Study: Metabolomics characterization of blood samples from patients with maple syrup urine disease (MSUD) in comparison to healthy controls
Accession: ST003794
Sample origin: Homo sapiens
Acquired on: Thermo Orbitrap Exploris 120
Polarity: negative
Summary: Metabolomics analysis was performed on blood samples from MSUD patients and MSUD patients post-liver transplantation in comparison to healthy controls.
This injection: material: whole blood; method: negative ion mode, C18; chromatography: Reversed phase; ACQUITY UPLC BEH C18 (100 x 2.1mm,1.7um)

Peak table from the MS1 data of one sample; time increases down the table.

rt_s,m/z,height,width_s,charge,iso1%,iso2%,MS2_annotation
243,112.9846,3.9e6,10,-,-,-,
246,91.0026,4.7e7,4,-,-,-,
247,374.2212,1.9e7,6,1,19,33,
247,384.2500,6.5e6,6,1,22,3,
253,112.9846,4.0e6,3,-,-,-,
254,128.8912,3.9e6,5,-,-,-,
258,128.8912,4.2e6,3,-,-,-,
259,91.0026,4.7e7,10,-,-,-,
259,92.9269,3.9e6,3,-,-,-,
262,128.8912,4.3e6,4,-,-,-,
262,91.0026,4.6e7,5,-,-,-,
263,158.9778,1.6e7,16,-,-,-,
265,92.9269,4.0e6,6,-,-,-,
266,91.0026,4.4e7,2,-,-,-,
266,92.9270,3.9e6,2,-,-,-,
269,92.9269,4.2e6,1,-,-,-,
270,89.0233,1.9e7,49,-,-,-,
270,92.9269,4.1e6,1,-,-,-,
271,128.8912,5.0e6,8,-,-,-,
271,92.9269,4.4e6,3,-,-,-,
271,91.0026,4.4e7,1,-,-,-,
272,91.0026,4.5e7,3,-,-,-,
273,92.9269,4.5e6,3,-,-,-,
274,128.8912,5.3e6,6,-,-,-,
274,186.1129,4.1e6,3,1,9,-,
276,91.0026,4.9e7,1,-,-,-,
276,92.9269,4.2e6,4,-,-,-,
277,128.8912,5.4e6,2,-,-,-,
278,91.0026,4.7e7,3,-,-,-,
278,497.3337,5.4e6,3,1,27,5,
278,487.3050,1.8e7,3,1,27,32,
280,92.9269,4.7e6,5,-,-,-,
281,91.0026,4.6e7,3,-,-,-,
282,158.9777,1.6e7,7,-,-,-,
283,92.9269,4.7e6,4,-,-,-,
285,80.9738,4.0e6,2,-,-,-,
287,92.9269,4.6e6,3,-,-,-,
288,92.9269,5.2e6,2,-,-,-,
289,158.9777,1.6e7,12,1,3,-,
289,207.8362,8.7e6,133,-,-,-,
289,128.8912,6.1e6,9,-,-,-,
290,92.9269,4.9e6,3,-,-,-,
291,91.0026,4.6e7,4,-,-,-,
292,202.1079,5.1e6,3,1,12,-,
292,128.8912,6.6e6,3,-,-,-,
294,91.0026,4.4e7,1,-,-,-,
294,138.9200,1.5e7,47,-,-,-,
296,91.0026,4.4e7,2,-,-,-,
296,158.9777,1.4e7,2,-,-,-,
297,91.0026,4.7e7,2,-,-,-,
297,128.8912,7.1e6,5,-,-,-,
298,205.8392,9.0e6,133,-,-,-,
298,91.0026,4.4e7,1,-,-,-,
299,92.9270,5.2e6,2,-,-,-,
299,128.8911,7.6e6,5,-,-,-,
299,80.9738,4.2e6,3,-,-,-,
299,158.9777,1.6e7,3,-,-,-,
301,92.9269,5.2e6,3,-,-,-,
302,91.0026,4.9e7,4,-,-,-,
302,80.9738,4.3e6,6,-,-,-,
303,92.9269,5.1e6,2,-,-,-,
306,128.8911,7.6e6,3,-,-,-,
306,92.9269,5.1e6,2,-,-,-,
307,158.9777,1.7e7,4,-,-,-,
307,92.9269,5.9e6,2,-,-,-,
308,128.8912,8.1e6,2,-,-,-,
308,80.9738,4.3e6,3,-,-,-,
308,91.0026,4.2e7,2,-,-,-,
308,94.9240,4.0e6,20,-,-,-,
309,155.9103,1.1e7,37,-,-,-,
310,138.9200,1.7e7,14,-,-,-,
312,91.0026,4.6e7,3,-,-,-,
312,158.9777,1.5e7,3,-,-,-,
313,80.9738,4.5e6,6,-,-,-,
314,92.9269,5.8e6,6,-,-,-,
315,92.9269,5.9e6,1,-,-,-,
315,128.8912,8.6e6,7,-,-,-,
315,91.0026,4.8e7,3,-,-,-,
315,94.9240,4.0e6,6,-,-,-,
316,80.9738,4.7e6,3,-,-,-,
318,89.0234,1.6e7,3,-,-,-,
318,80.9737,4.4e6,1,-,-,-,
319,128.8912,8.8e6,4,-,-,-,
319,92.9269,5.8e6,4,-,-,-,
319,91.0026,5.2e7,5,-,-,-,
319,94.9240,4.5e6,9,-,-,-,
321,148.9489,2.0e7,99,-,-,-,
321,158.9777,1.6e7,17,-,-,-,
323,80.9738,4.8e6,9,-,-,-,
325,353.0486,7.4e6,3,1,20,4,
326,92.9270,6.3e6,3,-,-,-,
327,91.0026,4.8e7,2,-,-,-,
329,80.9738,5.0e6,2,-,-,-,
330,110.9249,4.4e6,5,-,-,-,
332,158.9777,1.6e7,8,-,-,-,
335,91.0026,5.0e7,3,-,-,-,
335,209.9485,2.4e7,30,1,14,15,
335,80.9738,5.2e6,4,-,-,-,
335,110.9250,4.4e6,3,-,-,-,
336,92.9269,7.0e6,3,-,-,-,
338,92.9269,6.5e6,4,-,-,-,
339,91.0026,4.8e7,4,-,-,-,
339,110.9250,4.6e6,4,-,-,-,
340,158.9777,2.0e7,3,1,13,2,
341,244.8694,7.7e6,54,-,-,-,
341,110.9250,5.3e6,5,1,16,70,
341,80.9738,5.1e6,3,-,-,-,
341,252.9011,1.3e7,65,-,-,-,
341,128.8912,1.2e7,25,-,-,-,
341,254.8983,1.1e7,69,1,24,34,
341,279.9201,8.6e6,67,1,27,56,
341,242.8722,6.5e6,54,-,-,-,
341,91.0026,4.8e7,6,-,-,-,
342,158.9777,1.8e7,2,-,-,-,
342,150.9460,1.0e7,107,1,2,11,
342,262.9300,7.4e6,79,1,28,57,
342,187.0969,4.6e6,3,1,11,-,
343,148.9489,2.3e7,30,-,-,-,
344,165.9391,7.8e6,50,-,-,-,
346,110.9250,4.5e6,2,-,-,-,
347,599.2674,6.8e6,2,2,56,-,
348,128.8912,1.0e7,2,-,-,-,
350,91.0026,4.9e7,6,1,3,-,
350,110.9250,4.6e6,4,-,-,-,
350,142.9143,5.4e6,62,1,9,12,
351,158.8459,7.1e6,22,-,-,-,
351,80.9739,7.0e6,4,-,-,-,
351,160.8412,1.1e8,23,1,3,96,
351,164.8353,3.2e7,25,-,-,-,
351,138.9200,2.7e7,47,1,1,78,
351,128.8912,1.3e7,8,-,-,-,
351,132.8854,6.0e6,62,-,-,-,
351,139.9208,3.9e6,60,-,-,-,
351,157.9074,1.8e7,51,-,-,-,
351,130.8883,1.4e7,66,-,-,-,
351,165.9783,7.9e6,3,1,8,10,
351,192.9582,4.5e6,43,-,-,-,
351,159.9046,4.4e6,49,1,8,-,
351,269.8914,4.1e6,51,1,29,91,
351,234.8405,4.1e6,31,1,22,-,
353,155.9103,2.3e7,50,-,-,-,
353,184.9266,2.5e7,16,1,10,11,
355,182.9295,5.6e7,15,1,13,-,
356,685.1999,9.6e6,5,1,41,13,
357,92.9269,1.8e7,9,-,-,-,
357,82.9708,5.2e6,2,-,-,-,
358,80.9739,1.4e7,3,-,-,-,
358,315.0045,4.8e6,2,1,21,82,
358,221.0815,1.7e8,2,1,13,1,
358,279.0404,7.8e6,2,1,12,30,
358,381.9230,6.0e6,2,1,13,86,
359,94.9239,1.4e7,2,-,-,-,
359,421.1418,6.3e6,2,1,22,35,
360,303.1447,1.1e7,2,1,16,-,C14H23O7-
361,209.9485,2.0e8,14,1,12,14,
361,91.0026,4.2e7,5,-,-,-,
361,112.9846,4.6e6,6,-,-,-,
362,94.9240,1.7e7,5,-,-,-,
362,449.1730,5.6e6,3,1,22,34,
363,353.1789,5.3e6,5,1,23,5,
364,82.9708,8.7e6,10,-,-,-,
364,121.9430,4.0e6,8,-,-,-,
364,411.3049,3.1e7,3,1,29,5,
364,447.2814,3.0e7,3,1,26,30,
364,189.8573,5.0e6,24,-,-,-,
364,112.9846,4.4e6,5,-,-,-,
365,187.8603,8.1e6,25,-,-,-,
365,469.2632,5.1e6,3,1,29,25,
367,91.0026,4.1e7,9,-,-,-,
367,80.9738,2.1e7,20,-,-,-,
368,94.9240,1.8e7,13,-,-,-,
368,112.9846,5.1e6,2,-,-,-,
369,201.8015,1.4e7,20,1,3,9,
369,197.8074,1.3e8,21,-,-,-,
369,195.8103,1.0e8,21,1,3,1,
369,199.8045,6.3e7,21,-,-,-,
369,193.8149,6.9e6,20,-,-,-,
369,172.8417,5.5e6,12,-,-,-,
369,174.8388,5.1e6,12,-,-,-,
370,265.1479,7.7e6,3,1,11,4,
370,102.9557,6.0e6,21,-,-,-,
370,794.5466,5.4e6,17,-,-,-,
370,92.9269,2.6e7,21,-,-,-,
370,119.9460,1.7e7,20,-,-,-,
371,205.8391,1.5e7,12,-,-,-,
371,207.8362,1.4e7,10,-,-,-,
371,209.8333,4.6e6,10,-,-,-,
371,297.1527,5.7e6,4,1,18,6,
372,524.2772,7.2e6,2,1,27,-,LPE 22:6; C27H44NO7P [M-H]-
372,450.2620,5.6e6,3,1,24,-,LPE 16:1; C21H42NO7P [M-H]-
372,112.9846,5.6e6,5,-,-,-,
372,100.9325,5.1e6,3,-,-,-,
373,500.2775,9.1e6,3,1,29,6,
374,155.8647,1.5e7,8,-,-,-,
374,311.1685,3.1e7,4,1,19,5,
375,82.9708,8.9e6,4,-,-,-,
376,100.9325,6.0e6,4,-,-,-,
376,121.9430,5.9e6,11,-,-,-,
377,91.0026,3.2e7,3,-,-,-,
377,341.1788,6.3e6,6,1,19,6,
